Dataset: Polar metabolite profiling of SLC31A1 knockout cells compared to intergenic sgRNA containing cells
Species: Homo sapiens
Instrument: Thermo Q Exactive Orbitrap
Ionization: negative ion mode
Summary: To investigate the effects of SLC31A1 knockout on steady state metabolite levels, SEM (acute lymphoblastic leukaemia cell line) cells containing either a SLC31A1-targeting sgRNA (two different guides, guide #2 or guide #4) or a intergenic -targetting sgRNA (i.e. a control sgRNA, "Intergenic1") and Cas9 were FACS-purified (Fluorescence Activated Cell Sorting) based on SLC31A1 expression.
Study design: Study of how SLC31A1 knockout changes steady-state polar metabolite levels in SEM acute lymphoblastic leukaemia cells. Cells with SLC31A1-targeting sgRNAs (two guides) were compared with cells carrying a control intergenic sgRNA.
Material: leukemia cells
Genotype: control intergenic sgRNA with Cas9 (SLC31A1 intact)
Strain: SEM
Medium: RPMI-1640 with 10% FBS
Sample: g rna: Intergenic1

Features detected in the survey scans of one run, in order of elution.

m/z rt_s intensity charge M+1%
418.068 563 6.0e5 - -
123.009 563 5.9e5 - -
397.025 563 5.5e5 - -
475.002 563 3.3e5 - -
319.031 563 2.8e5 - -
125.007 563 2.5e5 - -
384.058 563 2.4e5 - -
403.052 563 2.4e5 - -
433.062 563 2.2e5 - -
464.073 563 2.1e5 - -
129.056 563 2.0e5 - -
420.083 563 1.9e5 - -
157.014 564 9.0e5 - -
141.019 564 8.7e5 - -
309.082 564 8.4e5 - -
113.036 564 6.0e5 - -
456.087 564 4.1e5 - -
121.041 564 3.4e5 - -
407.064 564 3.0e5 - -
239.004 564 2.1e5 - -
178.036 564 2.1e5 - -
408.084 564 2.0e5 - -
201.982 564 1.9e5 - -
96.977 565 5.3e5 - -
435.059 565 4.7e5 - -
271.004 565 3.7e5 - -
323.043 565 2.2e5 - -
208.025 565 2.0e5 - -
266.088 566 7.9e5 - -
172.958 566 5.1e5 - -
421.080 566 4.6e5 - -
295.048 566 3.7e5 - -
130.999 566 2.6e5 - -
111.045 566 2.4e5 - -
203.020 568 2.2e6 1 12
277.037 568 9.2e5 - -
379.069 568 4.7e5 - -
237.124 568 3.3e5 - -
210.041 568 3.1e5 - -
349.060 568 2.8e5 - -
154.947 568 2.3e5 - -
279.072 568 2.1e5 - -
495.079 568 1.9e5 - -
166.051 569 4.5e5 - -
327.036 569 3.6e5 - -
354.047 569 2.8e5 - -
134.988 569 1.8e5 - -
305.033 570 3.7e5 - -
497.095 570 3.7e5 - -
114.020 570 3.7e5 - -
209.009 570 1.9e5 - -
197.913 571 2.2e5 - -
288.917 571 1.9e5 - -
152.035 572 1.4e6 - -
205.035 572 1.2e6 - -
387.057 572 4.0e5 - -
170.046 572 1.9e5 - -
355.031 572 1.9e5 - -
188.057 573 2.1e6 1 8
261.073 573 2.0e6 1 15
161.046 573 1.5e6 - -
133.014 573 1.4e6 - -
182.046 573 7.9e5 - -
197.977 573 4.6e5 - -
188.028 573 3.3e5 - -
254.030 573 2.8e5 - -
394.992 573 1.7e5 - -
139.004 574 5.9e5 - -
286.919 574 4.9e5 - -
460.900 574 4.8e5 - -
235.037 574 4.2e5 - -
186.005 574 3.7e5 - -
288.072 574 3.3e5 - -
136.040 574 2.7e5 - -
325.067 574 2.1e5 - -
198.061 576 2.5e5 - -
244.046 577 2.4e6 - -
458.902 578 9.0e5 1 19
243.051 578 3.7e5 - -
231.062 578 3.2e5 - -
180.030 578 3.1e5 - -
154.051 578 2.3e5 - -
324.093 578 1.9e5 - -
249.050 578 1.8e5 - -
372.075 579 4.3e5 - -
348.057 579 3.8e5 - -
223.025 579 2.3e5 - -
154.003 579 2.2e5 - -
325.020 579 2.1e5 - -
153.992 579 2.0e5 - -
299.041 580 7.8e5 - -
135.035 580 2.9e5 - -
296.099 580 2.3e5 - -
197.999 580 2.1e5 - -
137.024 581 4.8e5 - -
356.062 581 4.1e5 - -
420.096 581 3.1e5 - -
245.049 581 2.4e5 - -
297.912 581 2.3e5 - -
229.976 583 1.4e6 - -
